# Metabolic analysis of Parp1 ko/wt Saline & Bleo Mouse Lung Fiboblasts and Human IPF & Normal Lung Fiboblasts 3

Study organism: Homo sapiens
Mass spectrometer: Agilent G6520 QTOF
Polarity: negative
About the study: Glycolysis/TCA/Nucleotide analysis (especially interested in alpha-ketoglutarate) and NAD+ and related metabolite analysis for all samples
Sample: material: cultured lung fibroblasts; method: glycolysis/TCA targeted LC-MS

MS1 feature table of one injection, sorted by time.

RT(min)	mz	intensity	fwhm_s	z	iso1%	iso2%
9.74	286.100	8.9e2	13	-	-	-
9.74	251.104	5.8e2	5	-	-	-
9.76	253.218	1.0e3	59	-	-	-
9.76	170.996	9.8e2	5	-	-	-
9.77	978.974	8.5e2	18	-	-	-
9.77	183.005	6.1e2	8	-	-	-
9.77	796.020	6.1e2	43	-	-	-
9.77	211.064	5.9e2	25	-	-	-
9.79	174.087	1.3e3	30	-	-	-
9.79	1008.032	1.1e3	11	-	-	-
9.82	994.028	7.8e2	37	-	-	-
9.86	125.002	1.1e3	9	-	-	-
9.86	332.058	6.2e2	40	-	-	-
9.87	1008.014	1.0e3	15	-	-	-
9.87	940.997	8.2e2	7	-	-	-
9.87	305.245	5.7e2	6	-	-	-
9.91	217.120	8.2e2	13	-	-	-
9.91	196.030	7.9e2	7	-	-	-
9.92	205.019	1.2e3	32	-	-	-
9.92	286.099	9.5e2	5	-	-	-
9.92	113.022	6.0e2	33	-	-	-
9.96	174.991	8.5e2	61	-	-	-
9.97	329.087	1.1e3	28	-	-	-
9.97	203.099	7.0e2	23	-	-	-
9.97	417.078	5.8e2	12	-	-	-
9.97	357.930	5.6e2	29	-	-	-
9.97	940.997	5.6e2	24	-	-	-
9.99	218.994	9.4e2	34	-	-	-
10.01	305.019	1.4e3	40	-	-	-
10.01	223.021	9.8e2	15	-	-	-
10.01	978.983	7.4e2	19	-	-	-
10.01	603.957	6.8e2	49	-	-	-
10.01	291.127	6.7e2	23	-	-	-
10.01	1046.003	6.2e2	67	-	-	-
10.01	999.014	5.8e2	50	-	-	-
10.04	281.246	1.1e3	31	-	-	-
10.04	217.116	9.9e2	15	-	-	-
10.06	248.045	6.2e2	7	-	-	-
10.07	693.969	9.5e2	28	-	-	-
10.07	884.007	6.5e2	71	-	-	-
10.09	269.244	6.3e2	33	-	-	-
10.12	357.131	1.0e3	40	-	-	-
10.12	187.099	7.8e2	11	-	-	-
10.16	298.999	9.9e2	5	-	-	-
10.17	174.991	7.0e2	46	-	-	-
10.17	116.072	6.5e2	26	-	-	-
10.19	223.027	7.7e2	9	-	-	-
10.19	435.108	7.1e2	38	-	-	-
10.24	785.978	1.1e3	5	-	-	-
10.24	115.039	1.0e3	44	-	-	-
10.24	345.084	6.4e2	15	-	-	-
10.27	311.168	9.7e2	33	-	-	-
10.29	274.048	6.2e2	13	-	-	-
10.29	417.071	5.6e2	48	-	-	-
10.30	129.089	7.1e2	21	-	-	-
10.34	192.957	6.5e2	6	-	-	-
10.34	897.018	6.3e2	54	-	-	-
10.35	581.956	1.3e3	63	-	-	-
10.35	284.265	1.1e3	19	-	-	-
10.39	329.092	7.6e2	15	-	-	-
10.40	709.941	6.5e2	42	-	-	-
10.42	227.101	9.6e2	24	-	-	-
10.42	365.134	6.7e2	9	-	-	-
10.42	347.085	6.2e2	7	-	-	-
10.42	271.083	5.6e2	13	-	-	-
10.44	250.037	1.3e3	12	-	-	-
10.44	187.097	7.3e2	8	-	-	-
10.44	281.249	7.1e2	22	-	-	-
10.44	271.154	5.9e2	7	-	-	-
10.45	325.101	9.6e2	15	-	-	-
10.45	264.105	8.6e2	14	-	-	-
10.45	299.004	8.5e2	21	-	-	-
10.45	223.030	8.3e2	13	-	-	-
10.45	195.029	7.1e2	8	-	-	-
10.47	253.022	7.6e2	8	-	-	-
10.47	277.047	6.1e2	13	-	-	-
10.47	293.175	5.9e2	33	-	-	-
10.49	327.016	1.0e3	23	-	-	-
10.49	121.034	7.9e2	19	-	-	-
10.49	388.127	6.5e2	11	-	-	-
10.50	316.062	1.0e3	7	-	-	-
10.50	319.038	7.0e2	9	-	-	-
10.52	235.037	8.0e2	7	-	-	-
10.52	227.103	7.5e2	8	-	-	-
10.54	339.032	1.3e3	27	-	-	-
10.54	341.023	8.4e2	20	-	-	-
10.54	441.101	6.7e2	11	-	-	-
10.54	982.301	6.6e2	8	-	-	-
10.54	317.098	6.5e2	10	-	-	-
10.55	388.131	8.7e2	22	1	41	-
10.55	135.894	8.6e2	35	-	-	-
10.55	271.158	6.4e2	14	-	-	-
10.57	210.931	1.2e3	14	-	-	-
10.59	304.095	1.4e3	13	-	-	-
10.59	217.117	1.2e3	19	-	-	-
10.59	235.040	1.0e3	18	-	-	-
10.59	423.095	9.1e2	14	-	-	-
10.59	373.208	8.2e2	15	-	-	-
10.60	339.036	1.5e3	9	-	-	-
10.60	345.089	1.4e3	27	-	-	-
10.60	232.925	1.2e3	15	-	-	-
10.60	276.050	9.0e2	21	-	-	-
10.60	272.005	6.0e2	7	-	-	-
10.62	137.036	7.9e2	13	-	-	-
10.62	701.189	6.6e2	23	-	-	-
10.62	331.097	5.5e2	31	-	-	-
10.64	253.217	7.4e2	7	-	-	-
10.64	978.965	6.4e2	9	-	-	-
10.64	173.088	6.2e2	23	-	-	-
10.64	132.049	5.7e2	9	-	-	-
10.64	326.020	5.5e2	15	-	-	-
10.65	470.252	9.2e2	23	-	-	-
10.65	262.059	9.0e2	31	-	-	-
10.65	226.969	7.7e2	8	-	-	-
10.65	341.029	7.7e2	11	-	-	-
10.65	275.054	6.2e2	15	-	-	-
10.67	280.977	1.3e3	16	-	-	-
10.67	203.102	8.3e2	11	-	-	-
10.67	376.965	8.1e2	8	-	-	-
10.67	160.061	7.3e2	7	-	-	-
10.67	308.084	6.2e2	8	-	-	-
10.67	287.936	5.7e2	6	-	-	-
10.69	309.080	1.3e3	10	-	-	-
10.69	220.064	1.1e3	9	-	-	-
10.69	978.980	9.1e2	35	-	-	-
10.69	292.891	8.7e2	10	-	-	-
10.69	310.903	8.4e2	8	-	-	-
10.70	423.088	5.8e2	5	-	-	-
10.72	236.060	1.3e3	12	-	-	-
10.72	132.046	7.8e2	7	-	-	-
10.74	115.029	7.2e2	16	-	-	-
10.74	192.956	5.8e2	29	-	-	-
10.75	89.024	1.3e3	14	-	-	-
10.75	114.022	1.2e3	9	-	-	-
10.75	160.063	7.6e2	5	-	-	-
10.75	994.034	6.5e2	13	-	-	-
10.75	192.034	6.5e2	20	-	-	-
10.77	205.018	1.5e3	19	-	-	-
10.77	140.011	1.4e3	21	-	-	-
10.77	146.982	1.2e3	12	-	-	-
10.77	114.020	1.1e3	11	-	-	-
10.77	272.007	1.0e3	17	-	-	-
10.77	301.095	6.4e2	8	-	-	-
10.77	757.975	6.0e2	22	-	-	-
10.78	429.098	7.5e2	13	-	-	-
10.80	130.050	1.2e3	10	-	-	-
10.80	201.038	1.2e3	9	-	-	-
10.80	910.029	1.2e3	15	-	-	-
10.80	305.019	7.2e2	20	-	-	-
10.80	405.069	5.6e2	13	-	-	-
10.82	510.318	6.9e2	11	-	-	-
10.82	1063.020	5.7e2	34	-	-	-
10.82	195.808	5.5e2	14	-	-	-
10.83	299.990	1.5e3	9	-	-	-
10.83	526.308	8.3e2	10	-	-	-
10.83	132.046	6.7e2	7	-	-	-
10.83	470.248	6.1e2	18	-	-	-
10.85	205.015	1.4e3	8	-	-	-
10.85	193.054	1.0e3	21	-	-	-
10.85	129.054	6.8e2	11	-	-	-
10.87	171.025	1.1e3	14	-	-	-
10.88	729.001	7.1e2	16	-	-	-
10.88	1005.008	6.4e2	12	-	-	-
10.88	994.014	5.7e2	5	-	-	-
10.88	142.046	5.6e2	9	-	-	-
10.88	282.992	5.5e2	7	-	-	-
10.90	121.032	8.4e2	23	-	-	-
10.92	130.086	1.1e3	39	-	-	-
10.92	204.088	8.4e2	12	-	-	-
10.93	222.075	7.3e2	9	-	-	-
10.93	208.069	7.0e2	17	-	-	-
10.95	399.187	7.9e2	17	-	-	-
10.95	171.029	5.8e2	5	-	-	-
10.95	271.082	5.6e2	18	-	-	-
10.97	210.930	5.9e2	18	-	-	-
10.98	292.138	7.3e2	14	-	-	-
10.98	203.103	6.3e2	8	-	-	-
10.98	195.034	5.7e2	9	-	-	-
11.00	126.018	1.1e3	14	-	-	-
11.00	215.043	1.0e3	11	-	-	-
11.00	116.035	7.5e2	18	-	-	-
11.00	74.024	7.3e2	16	-	-	-
11.00	204.085	6.8e2	16	-	-	-
11.00	164.036	6.5e2	11	-	-	-
11.00	252.087	6.4e2	13	-	-	-
11.00	544.270	6.0e2	12	-	-	-
11.02	522.280	1.2e3	16	-	-	-
11.02	866.007	6.2e2	20	-	-	-
11.03	171.137	1.3e3	90	-	-	-
11.05	144.030	1.1e3	17	-	-	-
11.05	417.069	6.8e2	29	-	-	-
11.07	194.050	5.8e2	6	-	-	-
11.08	197.807	9.1e2	39	-	-	-
11.08	154.945	8.2e2	15	-	-	-
11.08	332.056	7.4e2	6	-	-	-
11.10	311.166	6.7e2	5	-	-	-
11.12	216.087	9.2e2	14	-	-	-
11.12	135.893	8.3e2	38	-	-	-
11.12	281.246	8.3e2	30	-	-	-
11.13	322.078	9.1e2	7	-	-	-
11.13	212.022	8.9e2	12	-	-	-
11.15	115.075	1.2e3	47	-	-	-
11.15	332.062	9.1e2	12	-	-	-
11.17	281.250	8.3e2	7	-	-	-
11.18	88.040	1.4e3	17	-	-	-
11.22	299.001	8.4e2	10	-	-	-
11.23	130.042	1.2e3	12	-	-	-
11.23	171.101	1.1e3	74	-	-	-
11.23	131.042	8.9e2	14	-	-	-
11.23	195.811	6.5e2	24	-	-	-
11.25	347.144	1.2e3	12	-	-	-
11.25	284.267	1.1e3	44	-	-	-
11.25	116.070	6.9e2	31	-	-	-
11.25	192.959	5.6e2	20	-	-	-
11.27	257.077	8.5e2	9	-	-	-
11.27	112.985	6.0e2	15	-	-	-
11.27	982.404	5.8e2	6	-	-	-
11.28	322.078	6.0e2	8	-	-	-
11.30	302.000	1.0e3	16	-	-	-
11.30	426.159	9.9e2	23	-	-	-
11.30	152.993	8.2e2	11	-	-	-
11.30	470.255	6.7e2	20	-	-	-
11.32	279.059	1.1e3	10	-	-	-
11.32	127.050	6.8e2	22	-	-	-
11.32	276.052	6.2e2	12	-	-	-
11.33	195.807	6.4e2	20	-	-	-
11.35	130.086	1.2e3	59	-	-	-
11.35	299.006	8.5e2	15	-	-	-
11.35	115.039	5.6e2	36	-	-	-
11.38	274.052	8.0e2	19	-	-	-
11.38	192.956	5.6e2	21	-	-	-
11.40	176.045	1.1e3	44	-	-	-
11.40	728.992	6.4e2	13	-	-	-
11.41	285.100	1.5e3	39	-	-	-
11.45	227.200	1.2e3	74	-	-	-
11.45	253.216	8.6e2	62	-	-	-
11.45	248.041	7.9e2	12	-	-	-
11.45	882.022	5.7e2	48	-	-	-
11.46	1042.037	1.2e3	41	-	-	-
11.46	173.057	1.1e3	12	-	-	-
11.46	204.087	1.1e3	14	-	-	-
11.46	121.031	1.0e3	50	-	-	-
11.46	958.233	9.9e2	14	-	-	-
11.46	856.980	8.2e2	37	-	-	-
11.46	978.982	6.8e2	23	-	-	-
11.48	284.266	1.3e3	34	-	-	-
11.48	301.054	1.2e3	15	-	-	-
11.48	281.248	9.6e2	22	-	-	-
11.50	208.932	1.2e3	11	-	-	-
11.50	983.995	8.2e2	12	-	-	-
11.50	1080.010	7.8e2	14	-	-	-
11.51	74.024	1.1e3	15	-	-	-
11.51	177.041	5.8e2	7	-	-	-
11.53	215.031	8.5e2	29	-	-	-
11.55	204.005	6.5e2	10	-	-	-
11.58	147.049	8.9e2	15	-	-	-
11.58	197.808	6.8e2	22	-	-	-
11.58	271.086	6.0e2	30	-	-	-
11.63	193.053	1.5e3	51	-	-	-
11.63	203.066	8.8e2	13	-	-	-
11.63	288.907	7.1e2	28	-	-	-
11.65	236.061	1.1e3	14	-	-	-
11.65	125.071	6.5e2	12	-	-	-
11.71	208.934	1.5e3	28	-	-	-
11.73	268.800	1.0e3	27	-	-	-
11.73	208.069	7.6e2	82	-	-	-
11.73	281.245	6.9e2	12	-	-	-
11.73	135.894	6.5e2	35	-	-	-
11.75	256.239	1.5e3	10	-	-	-
11.75	208.027	1.0e3	19	-	-	-
11.75	1005.962	8.0e2	14	-	-	-
11.75	263.048	6.6e2	10	-	-	-
11.75	709.942	5.6e2	30	-	-	-
11.76	211.001	1.4e3	14	-	-	-
11.76	982.296	7.4e2	7	-	-	-
11.76	728.994	6.4e2	73	-	-	-
11.76	983.274	6.1e2	8	-	-	-
11.78	210.931	7.4e2	33	-	-	-
11.80	196.071	7.0e2	8	-	-	-
11.81	121.030	8.2e2	24	-	-	-
11.83	299.003	1.2e3	13	-	-	-
11.85	270.795	8.0e2	42	-	-	-
11.85	116.072	6.5e2	32	-	-	-
11.90	256.851	9.8e2	14	-	-	-
11.90	281.249	7.7e2	28	-	-	-
11.90	257.044	6.8e2	11	-	-	-
11.90	325.012	6.5e2	10	-	-	-
11.90	280.895	6.1e2	6	-	-	-
11.91	266.802	8.4e2	26	-	-	-
11.93	203.020	6.4e2	12	-	-	-
11.95	154.060	8.2e2	17	-	-	-
11.95	215.033	6.8e2	33	-	-	-
11.95	250.832	6.8e2	39	-	-	-
11.96	199.170	5.6e2	19	-	-	-
12.01	284.267	1.0e3	37	-	-	-
12.01	143.023	8.3e2	7	-	-	-
12.01	856.980	7.2e2	60	-	-	-
12.01	198.971	6.2e2	16	-	-	-
12.03	129.090	7.4e2	101	-	-	-
12.03	269.246	6.2e2	15	-	-	-
12.04	200.889	8.5e2	51	-	-	-
12.06	231.062	7.9e2	10	-	-	-
12.09	225.093	7.2e2	19	-	-	-
12.09	296.925	7.1e2	18	-	-	-
12.09	328.981	7.0e2	18	-	-	-
12.09	129.053	5.9e2	17	-	-	-
12.13	268.801	9.0e2	20	-	-	-
12.13	282.891	5.8e2	24	-	-	-
12.14	320.970	1.0e3	70	-	-	-
12.14	1008.002	6.7e2	70	-	-	-
12.14	218.005	5.9e2	15	-	-	-
12.16	402.970	5.8e2	9	-	-	-
12.18	121.030	9.4e2	20	-	-	-
12.21	709.944	5.6e2	22	-	-	-
12.23	165.040	1.3e3	15	-	-	-
12.24	306.025	6.6e2	46	-	-	-
12.26	227.202	1.0e3	5	-	-	-
12.26	208.936	9.6e2	13	-	-	-
12.26	338.933	7.4e2	34	-	-	-
12.26	256.929	7.0e2	15	-	-	-
12.26	253.215	6.1e2	51	-	-	-
12.26	1063.021	6.0e2	40	-	-	-
12.28	249.033	1.4e3	8	-	-	-
12.28	127.001	9.8e2	50	-	-	-
12.28	386.943	8.6e2	18	-	-	-
12.28	99.005	6.0e2	13	-	-	-
12.29	469.024	1.1e3	23	-	-	-
12.29	284.264	9.6e2	7	-	-	-
12.29	255.105	9.1e2	36	-	-	-
12.29	1005.970	9.0e2	44	-	-	-
12.29	281.247	8.9e2	8	-	-	-
12.29	282.972	7.9e2	22	-	-	-
12.31	328.985	1.1e3	15	-	-	-
12.31	316.805	7.5e2	5	-	-	-
12.31	215.030	6.1e2	9	-	-	-
12.33	60.017	7.2e2	32	-	-	-
12.34	227.199	8.6e2	5	-	-	-
12.34	174.103	6.7e2	5	-	-	-
12.34	362.896	6.6e2	57	-	-	-
12.34	325.013	5.6e2	23	-	-	-
12.36	165.039	1.1e3	23	-	-	-
12.36	131.081	1.1e3	53	-	-	-
12.36	116.927	5.7e2	27	-	-	-
12.38	145.061	1.4e3	33	-	-	-
12.38	263.011	9.5e2	7	-	-	-
12.38	364.892	8.0e2	35	-	-	-
12.38	152.882	7.2e2	36	-	-	-
12.38	939.991	7.0e2	9	-	-	-
12.38	368.973	6.5e2	11	-	-	-
12.39	198.971	1.1e3	44	-	-	-
12.39	287.138	6.3e2	14	-	-	-
12.41	222.935	1.5e3	47	-	-	-
12.41	231.061	8.7e2	28	-	-	-
12.41	299.005	6.4e2	8	-	-	-
12.43	362.978	1.4e3	50	-	-	-
12.44	257.044	8.0e2	32	-	-	-
12.44	444.973	6.5e2	28	-	-	-
12.44	427.011	5.6e2	7	-	-	-
12.48	235.179	6.7e2	94	-	-	-
12.48	224.931	6.2e2	7	-	-	-
12.51	299.002	1.1e3	22	-	-	-
12.53	304.938	1.2e3	48	-	-	-
12.53	268.798	6.3e2	6	-	-	-
12.53	468.940	5.8e2	8	-	-	-
12.53	282.895	5.6e2	24	-	-	-
12.54	263.014	1.0e3	27	-	-	-
12.54	328.983	1.0e3	31	-	-	-
12.54	99.005	6.8e2	16	-	-	-
12.54	197.056	5.5e2	6	-	-	-
12.56	362.974	1.2e3	10	-	-	-
12.56	193.052	1.1e3	10	-	-	-
12.56	177.036	9.2e2	19	-	-	-
12.56	427.016	7.9e2	16	-	-	-
12.56	174.103	6.4e2	8	-	-	-
12.56	352.859	6.0e2	6	-	-	-
12.56	116.070	5.9e2	21	-	-	-
12.56	204.971	5.8e2	18	-	-	-
12.57	268.800	7.2e2	43	-	-	-
12.59	261.060	1.1e3	16	-	-	-
12.59	909.053	7.6e2	25	-	-	-
12.59	286.969	6.4e2	11	-	-	-
12.59	709.941	6.4e2	12	-	-	-
12.61	258.848	1.3e3	18	-	-	-
12.61	258.985	7.6e2	35	-	-	-
12.61	262.929	5.6e2	44	-	-	-
12.62	386.938	9.3e2	23	-	-	-
12.62	296.923	6.0e2	23	-	-	-
12.64	285.100	1.2e3	69	-	-	-
12.66	143.021	1.1e3	57	-	-	-
12.66	284.267	1.1e3	69	-	-	-
12.66	238.885	6.8e2	30	-	-	-
12.66	215.034	6.0e2	9	-	-	-
12.66	158.086	5.5e2	6	-	-	-
12.67	196.053	1.3e3	33	-	-	-
12.67	256.850	1.2e3	59	-	-	-
12.67	984.009	1.1e3	39	-	-	-
12.67	227.202	7.8e2	30	-	-	-
12.67	402.970	7.0e2	9	-	-	-
12.67	192.069	5.9e2	19	-	-	-
12.69	199.171	9.0e2	9	-	-	-
